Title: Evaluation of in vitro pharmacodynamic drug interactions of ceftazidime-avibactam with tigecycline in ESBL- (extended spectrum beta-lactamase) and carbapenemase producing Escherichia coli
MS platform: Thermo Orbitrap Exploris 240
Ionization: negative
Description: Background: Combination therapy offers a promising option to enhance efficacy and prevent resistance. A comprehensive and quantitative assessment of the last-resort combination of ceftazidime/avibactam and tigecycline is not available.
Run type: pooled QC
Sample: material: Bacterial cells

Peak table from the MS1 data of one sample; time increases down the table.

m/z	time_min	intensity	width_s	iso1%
130.0411	0.53	2.1e5	3	-
131.0364	0.53	2.0e5	2	-
65.9986	0.53	1.5e5	6	-
121.0520	0.53	1.2e5	3	-
172.0630	0.53	1.2e5	7	-
105.0459	0.53	1.1e5	2	-
69.0095	0.53	8.8e4	6	-
117.0207	0.53	7.0e4	4	-
83.0251	0.54	1.2e6	14	-
109.0408	0.54	4.2e5	3	-
110.0360	0.54	8.8e4	6	-
61.0181	0.57	2.0e6	2	-
101.0608	0.57	7.0e5	4	-
171.0678	0.58	2.1e5	7	-
225.0895	0.58	7.8e4	6	-
210.0786	0.58	7.1e4	4	-
136.8633	0.60	6.9e4	3	-
65.0145	0.61	2.0e6	11	-
145.0521	0.61	3.4e5	3	-
131.0364	0.61	1.9e5	3	-
116.0255	0.61	1.1e5	6	-
90.0098	0.62	1.3e5	4	-
61.0181	0.63	2.0e6	5	-
66.0098	0.63	2.7e5	3	-
141.0170	0.64	7.1e5	12	-
124.0517	0.65	2.8e5	14	-
133.0520	0.65	2.1e5	4	-
167.8368	0.66	5.2e5	13	-
157.0521	0.66	2.1e5	5	-
163.0626	0.66	1.7e5	4	-
159.0678	0.66	1.7e5	3	-
186.0786	0.66	1.6e5	4	-
198.0786	0.66	9.2e4	3	-
213.0895	0.66	7.7e4	2	-
169.8337	0.67	4.8e5	36	-
145.0520	0.67	4.0e5	4	-
119.0171	0.67	3.5e5	25	-
132.0568	0.67	3.2e5	4	-
120.0568	0.67	2.2e5	7	-
683.5401	0.67	1.8e5	4	-
147.0677	0.67	1.7e5	3	-
123.0564	0.67	1.4e5	4	-
150.0674	0.67	1.0e5	2	-
595.5415	0.68	2.0e6	4	37
489.2776	0.68	9.5e5	6	32
567.5103	0.68	6.9e5	4	44
697.5556	0.68	5.4e5	4	57
179.0382	0.68	2.4e5	9	-
569.4720	0.68	1.8e5	3	-
352.3226	0.68	1.4e5	3	-
519.5144	0.68	1.3e5	3	-
641.0900	0.68	1.2e5	6	-
639.5681	0.68	9.5e4	2	-
425.3064	0.69	2.1e6	5	31
623.5729	0.69	3.5e5	4	-
539.4792	0.69	3.4e5	4	-
85.0295	0.69	3.2e5	30	-
727.5657	0.69	2.6e5	4	44
471.4419	0.69	2.6e5	4	-
527.4681	0.69	2.3e5	5	-
609.5209	0.69	1.8e5	5	-
571.4960	0.69	1.8e5	6	-
485.0689	0.69	1.6e5	4	-
441.3949	0.69	1.6e5	4	-
328.2858	0.69	1.6e5	3	-
651.5197	0.69	1.6e5	3	-
702.5327	0.69	1.4e5	2	-
543.4640	0.69	1.3e5	2	-
499.3064	0.69	1.2e5	2	-
562.3777	0.69	1.2e5	3	-
483.4416	0.69	1.1e5	3	-
451.4521	0.70	2.2e6	5	29
61.0181	0.70	2.1e6	11	-
449.4365	0.70	1.4e6	5	32
423.4210	0.70	1.4e6	6	30
493.4989	0.70	1.4e6	4	46
465.4677	0.70	1.1e6	5	32
491.4832	0.70	1.0e6	5	38
535.5459	0.70	9.3e5	4	36
396.2183	0.70	8.5e5	6	22
310.2753	0.70	7.7e5	5	-
351.3271	0.70	7.7e5	7	-
422.2304	0.70	6.4e5	5	-
533.5300	0.70	5.8e5	4	42
366.3381	0.70	5.7e5	5	28
428.3747	0.70	5.5e5	6	35
443.2475	0.70	5.5e5	6	41
507.5144	0.70	5.4e5	5	36
577.5925	0.70	4.9e5	4	55
393.3743	0.70	4.1e5	5	-
396.3488	0.70	3.3e5	6	-
575.5770	0.70	3.2e5	3	45
507.4779	0.70	3.2e5	5	-
529.3169	0.70	3.1e5	5	-
591.6082	0.70	2.9e5	4	-
429.3951	0.70	2.7e5	3	-
625.5044	0.70	2.7e5	4	-
443.4107	0.70	2.7e5	3	-
437.4365	0.70	2.6e5	5	-
421.4056	0.70	2.6e5	4	-
435.4209	0.70	2.5e5	5	-
471.3114	0.70	2.4e5	4	-
463.4520	0.70	2.3e5	4	-
511.4478	0.70	2.2e5	3	-
442.3903	0.70	2.1e5	4	-
549.5251	0.70	2.1e5	2	-
387.3483	0.70	2.1e5	4	-
386.3279	0.70	2.0e5	4	-
501.4163	0.70	2.0e5	3	-
513.4888	0.70	1.9e5	5	-
429.3588	0.70	1.9e5	3	-
471.4056	0.70	1.8e5	3	-
555.5358	0.70	1.8e5	3	-
313.2860	0.70	1.8e5	4	-
487.4369	0.70	1.6e5	2	-
483.4058	0.70	1.6e5	2	-
701.5296	0.70	1.6e5	3	-
860.5336	0.70	1.5e5	2	-
338.3065	0.70	1.4e5	3	-
447.0641	0.70	1.3e5	3	-
400.3434	0.70	1.1e5	2	-
447.2390	0.70	1.1e5	2	-
381.3742	0.71	2.1e6	6	22
250.1449	0.71	2.1e6	6	13
157.1235	0.71	1.7e6	7	-
455.3167	0.71	1.0e6	6	39
417.3225	0.71	9.3e5	6	32
353.3427	0.71	8.2e5	7	28
453.3951	0.71	7.3e5	4	-
481.3322	0.71	6.6e5	6	-
349.2419	0.71	6.4e5	5	-
367.2317	0.71	6.3e5	4	-
372.3123	0.71	5.6e5	6	-
403.2351	0.71	5.3e5	9	-
437.2407	0.71	5.1e5	7	-
415.3067	0.71	4.2e5	6	-
549.5611	0.71	4.0e5	5	49
401.3276	0.71	4.0e5	7	-
443.3743	0.71	3.9e5	7	-
428.3383	0.71	3.5e5	5	-
359.2805	0.71	3.5e5	6	-
412.3799	0.71	2.7e5	6	-
359.3169	0.71	2.6e5	5	-
296.2595	0.71	2.3e5	4	-
619.6391	0.71	2.3e5	5	-
301.2749	0.71	2.2e5	4	-
441.3586	0.71	2.1e5	3	-
327.1638	0.71	2.0e5	2	-
459.3696	0.71	1.8e5	4	-
428.2079	0.71	1.8e5	4	-
324.2914	0.71	1.7e5	4	-
531.3329	0.71	1.6e5	3	-
220.1468	0.71	1.3e5	4	-
420.2506	0.72	1.9e6	6	20
389.2914	0.72	7.4e5	5	-
233.1910	0.72	7.1e5	6	-
381.3376	0.72	5.7e5	7	-
91.0221	0.72	4.9e5	5	-
361.1874	0.72	4.7e5	10	-
430.2633	0.72	4.3e5	6	-
281.2123	0.72	4.0e5	9	-
379.3585	0.72	3.7e5	6	-
408.2139	0.72	3.3e5	5	-
465.4313	0.72	3.3e5	6	-
435.3151	0.72	2.9e5	3	-
425.3639	0.72	2.6e5	3	-
714.5783	0.72	2.6e5	3	-
149.0097	0.72	2.3e5	4	-
387.3121	0.72	2.1e5	2	-
479.4831	0.72	2.0e5	4	-
375.3119	0.72	1.9e5	3	-
617.6232	0.72	1.8e5	3	-
620.6424	0.72	1.8e5	4	-
370.2967	0.72	1.8e5	2	-
337.2056	0.73	2.2e6	6	-
353.2158	0.73	1.6e6	6	27
381.2320	0.73	1.4e6	6	25
309.2799	0.73	1.4e6	7	31
321.2104	0.73	1.4e6	5	21
714.4513	0.73	1.2e6	4	54
402.2321	0.73	7.6e5	4	-
381.2472	0.73	6.5e5	5	-
317.1395	0.73	5.9e5	7	-
489.3240	0.73	5.7e5	5	-
423.3848	0.73	5.0e5	4	-
298.1659	0.73	4.9e5	3	-
395.3897	0.73	4.4e5	4	31
317.2696	0.73	4.2e5	7	-
262.1813	0.73	4.0e5	6	-
70.8163	0.73	3.8e5	5	-
341.1794	0.73	3.7e5	5	-
668.4301	0.73	3.3e5	6	-
357.3013	0.73	3.2e5	5	-
469.2838	0.73	2.8e5	5	-
401.3640	0.73	2.7e5	6	-
423.2327	0.73	1.7e5	3	-
221.1547	0.74	1.8e6	6	16
379.2525	0.74	1.6e6	4	-
658.5160	0.74	1.5e6	4	41
700.4355	0.74	1.2e6	4	50
